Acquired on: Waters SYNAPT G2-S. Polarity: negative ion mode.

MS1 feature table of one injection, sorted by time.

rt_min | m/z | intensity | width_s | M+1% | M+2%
3.47 | 369.192 | 2.7e2 | 6 | - | -
3.47 | 342.103 | 2.2e2 | 10 | - | -
3.48 | 455.190 | 3.9e3 | 8 | 24 | -
3.48 | 471.091 | 2.5e3 | 5 | - | -
3.48 | 141.092 | 1.9e3 | 5 | - | -
3.48 | 687.160 | 1.4e3 | 5 | - | -
3.48 | 606.260 | 1.3e3 | 5 | - | -
3.48 | 207.063 | 9.3e2 | 7 | - | -
3.48 | 628.241 | 7.1e2 | 5 | - | -
3.48 | 668.167 | 6.8e2 | 4 | - | -
3.48 | 517.163 | 6.6e2 | 7 | - | -
3.48 | 813.368 | 5.6e2 | 6 | - | -
3.48 | 487.125 | 5.5e2 | 6 | - | -
3.48 | 471.162 | 5.3e2 | 6 | - | -
3.48 | 220.001 | 2.8e2 | 23 | - | -
3.48 | 195.066 | 2.3e2 | 7 | - | -
3.51 | 433.115 | 3.2e3 | 5 | 29 | -
3.51 | 467.060 | 1.3e3 | 5 | - | -
3.51 | 833.287 | 1.1e3 | 8 | - | -
3.51 | 491.120 | 1.1e3 | 6 | 26 | -
3.51 | 142.087 | 7.9e2 | 5 | - | -
3.51 | 261.134 | 6.5e2 | 5 | - | -
3.51 | 139.112 | 4.7e2 | 5 | - | -
3.51 | 665.338 | 3.9e2 | 8 | - | -
3.51 | 244.156 | 3.9e2 | 5 | - | -
3.51 | 403.161 | 3.7e2 | 8 | - | -
3.51 | 608.137 | 3.0e2 | 11 | - | -
3.51 | 598.128 | 2.3e2 | 12 | - | -
3.51 | 431.153 | 2.1e2 | 10 | - | -
3.53 | 508.223 | 7.0e2 | 8 | 29 | -
3.53 | 475.089 | 6.3e2 | 5 | - | -
3.53 | 835.304 | 6.1e2 | 7 | 74 | -
3.53 | 193.050 | 5.8e2 | 22 | - | -
3.53 | 447.186 | 3.1e2 | 4 | - | -
3.53 | 319.135 | 2.7e2 | 5 | - | -
3.53 | 267.124 | 2.4e2 | 9 | - | -
3.53 | 409.079 | 2.3e2 | 8 | - | -
3.53 | 300.018 | 2.2e2 | 9 | - | -
3.55 | 371.081 | 3.1e3 | 4 | - | -
3.55 | 269.046 | 1.9e3 | 6 | - | -
3.55 | 240.124 | 1.7e3 | 6 | - | -
3.55 | 380.175 | 1.3e3 | 4 | - | -
3.55 | 651.157 | 1.3e3 | 4 | 34 | -
3.55 | 531.048 | 7.1e2 | 4 | - | -
3.55 | 433.207 | 6.2e2 | 6 | - | -
3.55 | 389.147 | 4.8e2 | 5 | - | -
3.55 | 811.265 | 3.7e2 | 4 | - | -
3.55 | 230.997 | 3.6e2 | 9 | - | -
3.55 | 381.158 | 3.3e2 | 19 | - | -
3.55 | 236.057 | 2.4e2 | 14 | - | -
3.55 | 214.965 | 2.1e2 | 25 | - | -
3.56 | 242.140 | 4.2e3 | 4 | - | -
3.56 | 271.062 | 3.0e3 | 5 | 14 | -
3.56 | 321.156 | 2.6e3 | 6 | 16 | -
3.56 | 895.194 | 2.4e3 | 7 | 42 | -
3.56 | 485.049 | 1.2e3 | 5 | - | -
3.56 | 477.236 | 1.1e3 | 4 | - | -
3.56 | 309.145 | 1.0e3 | 4 | - | -
3.56 | 258.135 | 8.0e2 | 4 | - | -
3.56 | 231.124 | 6.6e2 | 5 | - | -
3.56 | 197.082 | 5.9e2 | 5 | - | -
3.56 | 248.005 | 5.9e2 | 13 | - | -
3.56 | 392.182 | 5.9e2 | 4 | - | -
3.56 | 666.151 | 5.3e2 | 4 | - | -
3.56 | 417.214 | 4.8e2 | 11 | - | -
3.56 | 547.019 | 3.9e2 | 5 | - | -
3.56 | 165.019 | 3.9e2 | 4 | - | -
3.56 | 139.040 | 3.5e2 | 20 | - | -
3.56 | 879.332 | 3.1e2 | 8 | - | -
3.56 | 401.090 | 3.0e2 | 6 | - | -
3.56 | 185.101 | 2.9e2 | 8 | - | -
3.56 | 199.133 | 2.4e2 | 10 | - | -
3.58 | 218.997 | 2.8e3 | 21 | - | -
3.58 | 273.172 | 8.5e2 | 5 | - | -
3.58 | 615.170 | 4.4e2 | 3 | - | -
3.58 | 199.097 | 3.7e2 | 11 | - | -
3.58 | 431.100 | 3.6e2 | 7 | - | -
3.58 | 417.178 | 3.5e2 | 24 | - | -
3.58 | 223.096 | 2.9e2 | 6 | - | -
3.58 | 127.076 | 2.8e2 | 12 | - | -
3.58 | 285.042 | 2.1e2 | 16 | - | -
3.60 | 489.068 | 3.6e3 | 4 | - | -
3.60 | 359.135 | 3.0e3 | 3 | 18 | -
3.60 | 413.146 | 2.1e3 | 5 | - | -
3.60 | 393.080 | 6.5e2 | 3 | - | -
3.60 | 637.143 | 5.0e2 | 20 | - | -
3.60 | 511.051 | 4.4e2 | 5 | - | -
3.60 | 435.130 | 3.1e2 | 4 | - | -
3.60 | 423.152 | 2.7e2 | 6 | - | -
3.60 | 447.135 | 2.2e2 | 8 | - | -
3.62 | 324.157 | 4.0e3 | 4 | 19 | -
3.62 | 193.035 | 1.9e3 | 4 | - | -
3.62 | 271.154 | 1.4e3 | 8 | - | -
3.62 | 371.172 | 1.2e3 | 5 | 28 | -
3.62 | 218.085 | 1.1e3 | 4 | - | -
3.62 | 399.127 | 1.1e3 | 5 | - | -
3.62 | 248.097 | 5.4e2 | 12 | - | -
3.62 | 441.175 | 3.3e2 | 8 | - | -
3.62 | 374.130 | 2.7e2 | 7 | - | -
3.62 | 171.065 | 2.3e2 | 9 | - | -
3.63 | 415.197 | 8.1e2 | 4 | - | -
3.63 | 243.125 | 3.6e2 | 7 | - | -
3.63 | 413.181 | 3.4e2 | 11 | - | -
3.63 | 447.129 | 3.2e2 | 5 | - | -
3.63 | 259.118 | 2.8e2 | 8 | - | -
3.63 | 343.140 | 2.6e2 | 15 | - | -
3.65 | 184.098 | 2.9e3 | 6 | - | -
3.65 | 240.125 | 1.5e3 | 5 | - | -
3.65 | 345.155 | 1.4e3 | 8 | - | -
3.65 | 422.149 | 1.4e3 | 3 | - | -
3.65 | 361.150 | 1.1e3 | 6 | - | -
3.65 | 273.076 | 9.8e2 | 9 | - | -
3.65 | 345.118 | 6.3e2 | 5 | - | -
3.65 | 198.113 | 5.6e2 | 5 | - | -
3.65 | 252.086 | 4.7e2 | 12 | - | -
3.65 | 171.139 | 3.7e2 | 6 | - | -
3.65 | 493.174 | 3.6e2 | 7 | - | -
3.65 | 595.132 | 3.3e2 | 21 | - | -
3.67 | 449.109 | 3.6e3 | 6 | 25 | 10
3.67 | 218.049 | 1.8e3 | 10 | 11 | -
3.67 | 273.078 | 1.0e3 | 6 | - | -
3.67 | 867.235 | 9.2e2 | 4 | - | -
3.67 | 273.040 | 4.8e2 | 8 | - | -
3.67 | 624.205 | 4.1e2 | 6 | - | -
3.67 | 375.168 | 3.5e2 | 10 | - | -
3.67 | 459.092 | 2.6e2 | 15 | - | -
3.70 | 636.176 | 4.1e3 | 5 | 37 | 7
3.70 | 175.097 | 2.3e3 | 5 | - | -
3.70 | 658.158 | 1.8e3 | 4 | - | -
3.70 | 241.087 | 1.5e3 | 5 | - | -
3.70 | 863.205 | 1.4e3 | 5 | - | -
3.70 | 859.236 | 1.4e3 | 5 | - | -
3.70 | 873.204 | 1.2e3 | 5 | - | -
3.70 | 435.224 | 8.7e2 | 5 | - | -
3.70 | 297.172 | 5.8e2 | 5 | - | -
3.70 | 227.165 | 4.8e2 | 6 | - | -
3.70 | 241.109 | 4.7e2 | 5 | - | -
3.70 | 119.050 | 3.1e2 | 21 | - | -
3.70 | 197.119 | 3.1e2 | 13 | - | -
3.70 | 1092.261 | 2.2e2 | 9 | - | -
3.71 | 272.054 | 1.5e3 | 3 | - | -
3.71 | 399.166 | 1.4e3 | 6 | 16 | -
3.71 | 665.281 | 1.3e3 | 5 | - | -
3.71 | 267.124 | 5.4e2 | 5 | - | -
3.71 | 431.192 | 4.7e2 | 13 | - | -
3.71 | 402.157 | 4.3e2 | 9 | - | -
3.71 | 362.163 | 4.1e2 | 8 | - | -
3.71 | 214.108 | 2.5e2 | 8 | - | -
3.73 | 445.078 | 3.3e3 | 7 | - | -
3.73 | 622.193 | 1.6e3 | 4 | - | -
3.73 | 164.071 | 9.5e2 | 44 | - | -
3.73 | 463.059 | 8.1e2 | 5 | - | -
3.73 | 344.117 | 7.8e2 | 10 | - | -
3.73 | 493.097 | 7.0e2 | 5 | - | -
3.73 | 489.103 | 5.5e2 | 6 | - | -
3.73 | 364.997 | 3.6e2 | 18 | - | -
3.73 | 477.103 | 3.3e2 | 10 | - | -
3.73 | 300.018 | 3.0e2 | 8 | - | -
3.73 | 299.149 | 3.0e2 | 11 | - | -
3.73 | 411.168 | 2.9e2 | 5 | - | -
3.73 | 270.008 | 2.8e2 | 26 | - | -
3.73 | 331.176 | 2.8e2 | 9 | - | -
3.73 | 461.108 | 2.8e2 | 12 | - | -
3.73 | 205.007 | 2.7e2 | 17 | - | -
3.73 | 401.145 | 2.2e2 | 15 | - | -
3.75 | 658.179 | 4.2e3 | 5 | 41 | -
3.75 | 303.992 | 2.2e3 | 5 | 25 | -
3.75 | 879.218 | 1.6e3 | 4 | 59 | 13
3.75 | 311.148 | 9.3e2 | 4 | - | -
3.75 | 667.127 | 8.6e2 | 3 | - | -
3.75 | 668.134 | 8.1e2 | 4 | - | -
3.75 | 405.176 | 7.7e2 | 12 | - | -
3.75 | 131.050 | 7.0e2 | 4 | - | -
3.75 | 885.238 | 5.7e2 | 6 | - | -
3.75 | 594.290 | 5.3e2 | 9 | - | -
3.75 | 443.191 | 4.9e2 | 5 | - | -
3.75 | 464.066 | 4.4e2 | 4 | - | -
3.75 | 395.138 | 4.2e2 | 7 | - | -
3.75 | 320.936 | 3.4e2 | 12 | - | -
3.75 | 441.178 | 3.3e2 | 8 | - | -
3.75 | 527.051 | 3.2e2 | 6 | - | -
3.75 | 385.149 | 3.1e2 | 13 | - | -
3.75 | 158.061 | 2.9e2 | 5 | - | -
3.76 | 271.061 | 3.7e3 | 5 | - | -
3.76 | 187.007 | 3.6e3 | 27 | 11 | 6
3.76 | 409.141 | 3.4e3 | 4 | - | -
3.76 | 674.151 | 3.2e3 | 4 | 28 | 12
3.76 | 327.109 | 3.0e3 | 4 | - | -
3.76 | 307.133 | 1.6e3 | 7 | - | -
3.76 | 336.149 | 1.5e3 | 12 | - | -
3.76 | 462.052 | 1.1e3 | 5 | - | -
3.76 | 895.193 | 8.6e2 | 7 | - | -
3.76 | 473.072 | 4.9e2 | 4 | - | -
3.76 | 204.500 | 4.2e2 | 4 | - | -
3.76 | 360.148 | 3.6e2 | 7 | - | -
3.76 | 339.054 | 3.5e2 | 30 | - | -
3.76 | 625.142 | 3.4e2 | 30 | - | -
3.76 | 352.022 | 3.1e2 | 17 | - | -
3.76 | 429.213 | 3.0e2 | 17 | - | -
3.76 | 287.059 | 2.6e2 | 14 | - | -
